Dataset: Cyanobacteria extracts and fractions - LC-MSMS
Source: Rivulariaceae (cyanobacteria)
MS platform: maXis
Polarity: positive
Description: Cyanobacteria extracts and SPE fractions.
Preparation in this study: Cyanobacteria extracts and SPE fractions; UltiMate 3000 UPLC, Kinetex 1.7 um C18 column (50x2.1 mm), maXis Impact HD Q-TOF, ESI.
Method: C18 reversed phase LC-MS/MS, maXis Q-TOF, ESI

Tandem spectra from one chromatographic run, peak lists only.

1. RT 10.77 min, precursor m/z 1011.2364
small (<15%):
225.0220, 299.0459, 355.0614, 373.0645, 374.0624, 375.0671, 448.0840, 449.0819, 467.0974, 470.1031, 522.1076, 523.1091, 544.1194, 616.1497, 617.1332, 948.2518
medium (15-50%):
521.1068, 541.1183, 542.1229, 543.1185, 615.1393, 946.2454, 947.2479
large (>50%):
447.0853, 943.2496, 944.2474, 945.2474

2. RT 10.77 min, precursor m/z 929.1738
small (<15%):
299.0514, 355.0561, 356.0506, 359.0226, 429.0782, 430.0863
large (>50%):
929.1755

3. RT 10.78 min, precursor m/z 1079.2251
small (<15%):
948.2408
medium (15-50%):
946.2481, 947.2454
large (>50%):
943.2487, 944.2480, 945.2481

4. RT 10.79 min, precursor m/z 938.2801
small (<15%):
149.0201, 223.0460, 225.0250, 238.0621, 239.0768, 281.0385, 284.9960, 297.0699, 300.0513, 341.0074, 360.0199, 361.0175, 372.0933, 373.0865, 431.0803, 445.1151, 446.1151, 467.0987, 491.0591
medium (15-50%):
299.0492, 356.0615, 357.0585, 359.0193, 371.0925, 429.0822, 430.0834
large (>50%):
237.0626, 355.0605

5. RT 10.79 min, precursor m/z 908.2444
small (<15%):
149.0189, 224.0477, 225.0252, 281.0380, 284.9959, 297.0695, 300.0511, 301.0471, 341.0067, 358.0580, 360.0195, 361.0141, 373.0889, 374.0835, 430.0843, 431.0817, 446.1161, 447.1107
medium (15-50%):
223.0456, 299.0490, 356.0605, 357.0589, 359.0196, 371.0926, 372.0927, 429.0828, 445.1142
large (>50%):
355.0610

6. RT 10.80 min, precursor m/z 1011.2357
small (<15%):
373.0623, 374.0648, 449.0835, 467.0956, 468.0965, 469.0901, 522.1083, 523.1108, 543.1168, 544.1200, 615.1375, 616.1420, 617.1411, 948.2488
medium (15-50%):
448.0865, 521.1073, 541.1188, 542.1171, 946.2474, 947.2466
large (>50%):
447.0850, 943.2462, 944.2473, 945.2476

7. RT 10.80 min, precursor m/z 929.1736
small (<15%):
355.0540, 467.0857, 491.0544
large (>50%):
929.1732

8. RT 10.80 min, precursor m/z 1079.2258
small (<15%):
947.2444, 948.2416
medium (15-50%):
946.2440
large (>50%):
943.2461, 944.2464, 945.2454

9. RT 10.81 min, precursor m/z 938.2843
small (<15%):
167.0317, 223.0462, 225.0259, 238.0638, 239.0729, 281.0373, 284.9956, 297.0694, 300.0496, 301.0471, 341.0084, 360.0206, 361.0171, 372.0938, 373.0865, 415.0290, 430.0840, 431.0803, 446.1148
medium (15-50%):
299.0492, 356.0609, 357.0585, 359.0193, 371.0920, 429.0823, 445.1140
large (>50%):
237.0627, 355.0605

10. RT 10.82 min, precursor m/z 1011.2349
small (<15%):
225.0152, 299.0417, 373.0639, 449.0851, 450.0876, 467.0976, 468.0977, 521.1042, 522.1083, 523.1047, 544.1143, 615.1378, 616.1427, 617.1387, 947.2497, 948.2444
medium (15-50%):
448.0860, 541.1179, 542.1202, 543.1176, 946.2460
large (>50%):
447.0853, 943.2465, 944.2469, 945.2469

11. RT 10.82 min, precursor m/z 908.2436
small (<15%):
149.0189, 225.0275, 281.0351, 282.0392, 285.9944, 286.9933, 297.0697, 300.0510, 301.0470, 341.0090, 342.0084, 360.0170, 361.0162, 372.0917, 373.0856, 430.0826, 431.0792, 446.1107
medium (15-50%):
223.0457, 284.9957, 299.0485, 356.0610, 357.0597, 359.0212, 371.0934, 429.0832, 445.1138
large (>50%):
355.0603

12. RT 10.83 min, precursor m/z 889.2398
small (<15%):
207.0143, 240.0793, 266.9852, 295.0905, 300.0520, 301.0477, 342.0094, 361.0185, 373.0742, 400.9791, 415.0287
medium (15-50%):
149.0193, 167.0326, 221.0674, 225.0236, 281.0369, 284.9959, 341.0087, 356.0616, 357.0594, 360.0187, 430.0816, 431.0782
large (>50%):
239.0777, 299.0488, 355.0605, 359.0186, 429.0839

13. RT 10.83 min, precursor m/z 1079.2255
small (<15%):
299.0509, 355.0629, 356.0641, 357.0557, 359.0160, 361.0141, 371.0911, 373.0764, 431.0782, 447.0866, 945.1621, 948.2327, 1077.2721
medium (15-50%):
946.2431, 947.2471
large (>50%):
943.2477, 944.2478, 945.2458

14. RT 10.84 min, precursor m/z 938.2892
small (<15%):
221.0659, 223.0466, 225.0253, 238.0632, 239.0752, 281.0385, 297.0700, 300.0489, 301.0496, 341.0073, 360.0197, 361.0191, 372.0932, 373.0868, 415.0311, 430.0846, 431.0810, 445.1156, 503.1048
medium (15-50%):
284.9961, 299.0498, 356.0598, 357.0587, 359.0199, 371.0939, 429.0826
large (>50%):
237.0629, 355.0606

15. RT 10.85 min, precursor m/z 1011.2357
small (<15%):
237.0640, 299.0479, 300.0437, 355.0606, 371.0917, 373.0619, 375.0562, 449.0857, 467.1000, 468.1123, 469.0976, 521.1071, 523.1030, 543.1185, 615.1404, 616.1374, 617.1435, 618.1339, 948.2343
medium (15-50%):
448.0856, 542.1215, 946.2477, 947.2425
large (>50%):
447.0872, 541.1201, 943.2495, 944.2495, 945.2457

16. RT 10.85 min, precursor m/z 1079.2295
small (<15%):
284.9958, 432.0820, 433.0872
medium (15-50%):
223.0453, 299.0499, 300.0479, 343.0040, 358.0571, 359.0210, 359.0569, 360.0187, 361.0157, 371.0920, 372.0932, 373.0898, 374.0920, 429.0869, 430.0811, 431.0823, 447.1100, 946.2635
large (>50%):
355.0581, 356.0600, 357.0613, 943.2468, 944.2488, 945.2504, 1077.2648

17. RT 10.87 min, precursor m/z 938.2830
small (<15%):
73.0104, 149.0242, 223.0455, 225.0259, 238.0639, 239.0737, 266.9878, 281.0373, 297.0714, 300.0485, 311.0935, 341.0099, 360.0232, 361.0161, 372.0987, 373.0764, 431.0831, 445.1148
medium (15-50%):
284.9948, 299.0502, 356.0610, 357.0607, 359.0206, 371.0919, 429.0837, 430.0878
large (>50%):
237.0628, 355.0604

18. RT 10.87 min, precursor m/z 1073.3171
small (<15%):
149.0195, 223.0466, 225.0262, 239.0793, 281.0365, 284.9968, 297.0692, 300.0496, 301.0494, 341.0108, 360.0205, 361.0187, 373.0896, 415.0307, 431.0808, 446.1142, 447.1134, 503.1061
medium (15-50%):
299.0500, 356.0614, 357.0589, 359.0194, 371.0923, 372.0927, 429.0821, 430.0853, 445.1156
large (>50%):
355.0604

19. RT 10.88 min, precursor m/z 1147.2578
small (<15%):
469.0950, 507.0865, 508.0912, 544.1169, 583.1146, 618.1382, 655.1331, 656.1325, 689.1551, 1082.2679, 1145.1945
medium (15-50%):
467.0972, 468.0987, 543.1188, 581.1139, 582.1130, 615.1397, 616.1385, 617.1405, 1080.2710, 1081.2708, 1143.2103, 1144.2141
large (>50%):
541.1204, 542.1214, 1077.2723, 1078.2728, 1079.2736

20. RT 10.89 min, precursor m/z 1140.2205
small (<15%):
73.0105, 239.0785, 433.0702, 467.0976, 468.1034, 507.0923, 542.1196, 581.1102, 582.1133, 615.1441, 616.1320, 617.1348, 655.1310, 656.1215, 689.1562, 982.0898, 984.0914, 1080.2688, 1081.2776, 1082.2601, 1099.2451, 1137.2327, 1138.2323
medium (15-50%):
541.1216, 1077.2701, 1078.2720, 1079.2750
large (>50%):
1140.2168

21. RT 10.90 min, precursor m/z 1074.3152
small (<15%):
167.0322, 223.0462, 225.0258, 239.0789, 281.0375, 284.9966, 297.0685, 300.0495, 341.0074, 358.0575, 360.0206, 361.0171, 373.0878, 415.0326, 430.0837, 431.0824, 446.1145, 447.1141, 503.1036
medium (15-50%):
299.0491, 356.0616, 357.0597, 359.0193, 371.0920, 372.0930, 429.0833, 445.1161
large (>50%):
355.0611

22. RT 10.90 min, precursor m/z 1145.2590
small (<15%):
468.1019, 469.0907, 507.0927, 508.0899, 544.1194, 582.1123, 617.1432, 618.1378, 656.1309, 689.1589, 1082.2620
medium (15-50%):
467.0971, 542.1193, 543.1175, 581.1129, 583.1127, 615.1407, 616.1416, 655.1309, 1080.2703, 1081.2701, 1141.2167, 1142.2162, 1143.2211
large (>50%):
541.1184, 1077.2688, 1078.2715, 1079.2731

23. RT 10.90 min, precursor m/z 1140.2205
small (<15%):
167.0330, 210.9972, 433.0647, 468.1019, 507.0897, 582.1074, 616.1407, 655.1339, 656.1354, 689.1655, 1081.2803, 1082.2721, 1099.2501, 1137.2407, 1138.2295
medium (15-50%):
467.1010, 542.1199, 581.1122, 615.1454, 1079.2689, 1080.2738
large (>50%):
541.1182, 1077.2716, 1078.2756, 1140.2203

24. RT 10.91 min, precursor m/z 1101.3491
small (<15%):
237.0605, 239.0789, 299.0502, 356.0603, 359.0201, 429.0799, 468.0975, 469.0944, 544.1182, 545.1109, 582.1176, 583.1063, 617.1357, 655.1359, 656.1290, 689.1596, 728.9185, 1097.2427, 1098.2456, 1099.2275
medium (15-50%):
355.0617, 467.1025, 543.1185, 581.1136, 615.1404, 616.1388
large (>50%):
541.1188, 542.1196

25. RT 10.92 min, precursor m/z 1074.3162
small (<15%):
149.0203, 223.0453, 225.0264, 239.0788, 281.0375, 284.9966, 297.0696, 300.0508, 301.0479, 341.0091, 360.0206, 361.0186, 372.0950, 373.0877, 415.0309, 430.0831, 431.0836, 446.1151, 447.1125, 503.1027
medium (15-50%):
299.0496, 356.0614, 357.0590, 359.0195, 371.0926, 429.0826, 445.1150
large (>50%):
355.0606

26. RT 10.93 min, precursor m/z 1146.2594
small (<15%):
468.0999, 469.0958, 507.0909, 508.0908, 544.1193, 545.1166, 583.1089, 617.1402, 655.1304, 656.1301, 657.1309, 689.1604, 690.1651, 1082.2778, 1083.2690
medium (15-50%):
467.0988, 542.1210, 543.1157, 581.1124, 582.1144, 615.1390, 616.1396, 1080.2708, 1081.2650
large (>50%):
541.1182, 1077.2708, 1078.2716, 1079.2725

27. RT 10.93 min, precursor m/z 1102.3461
small (<15%):
149.0182, 211.0009, 237.0621, 239.0783, 299.0508, 355.0602, 357.0573, 359.0212, 371.0952, 429.0833, 468.0971, 469.0941, 507.0918, 509.0921, 544.1194, 545.1143, 582.1086, 617.1407, 655.1329, 657.1422, 689.1635
medium (15-50%):
467.0997, 543.1213, 581.1142, 615.1382, 616.1407
large (>50%):
541.1195, 542.1177

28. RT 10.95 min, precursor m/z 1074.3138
small (<15%):
149.0202, 223.0448, 225.0256, 239.0786, 281.0366, 284.9966, 297.0713, 300.0501, 301.0477, 341.0056, 360.0189, 361.0171, 373.0865, 415.0308, 430.0850, 431.0797, 446.1144, 447.1080, 503.1049
medium (15-50%):
299.0487, 356.0625, 357.0593, 359.0188, 372.0945, 429.0829, 445.1147
large (>50%):
355.0608, 371.0924

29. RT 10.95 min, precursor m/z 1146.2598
small (<15%):
211.0010, 468.1038, 469.0908, 507.0938, 508.0897, 509.0938, 544.1154, 583.1130, 584.1060, 656.1373, 657.1364, 689.1705, 1082.2712
medium (15-50%):
467.0971, 542.1197, 543.1208, 581.1125, 582.1150, 615.1434, 616.1433, 617.1341, 655.1348, 1080.2686, 1081.2683
large (>50%):
541.1175, 1077.2723, 1078.2699, 1079.2709

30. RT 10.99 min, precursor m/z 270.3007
small (<15%):
85.0641, 102.0960, 142.1369, 184.1829, 187.2015
medium (15-50%):
186.2002, 226.2353
large (>50%):
270.3010

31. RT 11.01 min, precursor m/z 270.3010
small (<15%):
69.0322, 100.0789, 102.0952, 184.1902, 226.2336, 254.2319, 268.2467
medium (15-50%):
186.2008
large (>50%):
270.3008

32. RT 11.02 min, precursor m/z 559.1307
small (<15%):
213.0303, 226.9352, 269.9689, 357.0580, 423.0221
large (>50%):
559.1292

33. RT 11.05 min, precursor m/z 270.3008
small (<15%):
184.1839, 226.2357, 254.2298, 268.2469
medium (15-50%):
186.2007
large (>50%):
270.3016

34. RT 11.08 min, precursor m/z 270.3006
small (<15%):
83.0504, 102.9812, 184.1800, 187.2023, 228.2439
medium (15-50%):
186.1990, 226.2355
large (>50%):
270.3010

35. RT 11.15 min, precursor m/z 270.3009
small (<15%):
83.0510, 114.0978, 187.2024, 227.2369, 268.2524
medium (15-50%):
186.1985, 226.2362
large (>50%):
270.3002

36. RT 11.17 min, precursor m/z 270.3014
small (<15%):
69.0317, 86.0611, 114.0979, 132.9570, 134.9767, 184.1838, 187.2024, 204.0383, 227.2353
medium (15-50%):
186.1991, 226.2331
large (>50%):
270.3015

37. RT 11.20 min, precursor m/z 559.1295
small (<15%):
226.9345, 556.5872
medium (15-50%):
158.9382
large (>50%):
559.1318

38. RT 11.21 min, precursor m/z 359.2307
small (<15%):
90.9432, 158.9397, 357.1974
large (>50%):
359.2304

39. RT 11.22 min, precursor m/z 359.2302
small (<15%):
158.9399
medium (15-50%):
90.9452
large (>50%):
359.2309

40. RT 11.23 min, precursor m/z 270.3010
small (<15%):
100.0805, 187.2021, 227.2377, 268.2499
medium (15-50%):
186.1989, 226.2333
large (>50%):
270.3016

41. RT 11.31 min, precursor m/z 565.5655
small (<15%):
90.9431, 283.2690, 300.2942, 312.3094, 328.3301, 565.5616
medium (15-50%):
158.9395, 226.9334, 281.2817, 299.2932, 309.3143, 311.3008, 327.3277
large (>50%):
282.2659, 310.2993

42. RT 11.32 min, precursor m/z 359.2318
small (<15%):
90.9442, 158.9419, 226.9342, 357.2034
large (>50%):
359.2315

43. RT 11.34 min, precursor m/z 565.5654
small (<15%):
90.9426, 227.9318, 281.2810, 284.2702, 300.2942, 309.3151, 328.3323, 565.5639
medium (15-50%):
158.9396, 226.9325, 283.2683, 299.2922, 311.3008, 327.3264
large (>50%):
282.2654, 310.2997

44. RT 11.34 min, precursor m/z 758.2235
small (<15%):
147.0395, 240.0788, 282.0403, 301.0455, 342.0110, 361.0175, 417.0266, 430.0872, 474.9953, 504.1064, 505.0989
medium (15-50%):
149.0192, 167.0314, 221.0666, 225.0246, 239.0771, 281.0376, 300.0475, 341.0092, 355.0622, 356.0591, 360.0227, 415.0328, 416.0267, 429.0817, 503.1065
large (>50%):
299.0487, 359.0197

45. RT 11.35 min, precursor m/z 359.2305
small (<15%):
158.9407, 226.9312, 261.1003, 293.0639, 357.1906
medium (15-50%):
90.9437
large (>50%):
359.2308

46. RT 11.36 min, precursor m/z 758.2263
small (<15%):
147.0408, 150.0215, 240.0809, 282.0408, 344.9692, 356.0617, 357.0559, 361.0158, 417.0294, 430.0838, 504.1041
medium (15-50%):
149.0204, 167.0326, 221.0665, 225.0270, 239.0779, 281.0393, 300.0502, 301.0498, 341.0062, 355.0589, 360.0179, 415.0289, 416.0289, 429.0815, 503.1061
large (>50%):
299.0495, 359.0180

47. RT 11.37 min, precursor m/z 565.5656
small (<15%):
90.9451, 227.9327, 284.2726, 309.3142, 328.3294, 361.1660, 563.1287, 563.3959, 565.5701
medium (15-50%):
158.9397, 226.9324, 281.2793, 283.2688, 299.2918, 311.3033, 327.3240
large (>50%):
282.2654, 310.3004

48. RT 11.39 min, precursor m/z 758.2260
small (<15%):
147.0410, 221.0656, 240.0812, 282.0405, 284.9957, 301.0474, 344.9701, 356.0636, 360.0200, 361.0194, 416.0324, 417.0248, 430.0853, 431.0811, 504.1063
medium (15-50%):
149.0203, 167.0322, 225.0258, 239.0792, 281.0378, 300.0505, 341.0102, 355.0605, 415.0305, 429.0829, 503.1044
large (>50%):
299.0483, 359.0206

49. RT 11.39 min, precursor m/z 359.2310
small (<15%):
90.9431, 158.9398, 357.1754
large (>50%):
359.2307

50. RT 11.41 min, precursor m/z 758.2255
small (<15%):
73.0108, 147.0406, 282.0365, 284.9962, 301.0490, 356.0601, 357.0612, 361.0191, 430.0837, 505.1019
medium (15-50%):
149.0201, 167.0320, 221.0669, 225.0261, 239.0789, 281.0377, 300.0501, 341.0079, 344.9670, 355.0610, 360.0193, 415.0308, 416.0327, 429.0835, 503.1055, 504.1055
large (>50%):
299.0499, 359.0206

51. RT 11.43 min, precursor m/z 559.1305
small (<15%):
158.9417, 217.0628, 224.0429, 226.9292, 490.3880, 556.5748
large (>50%):
559.1296
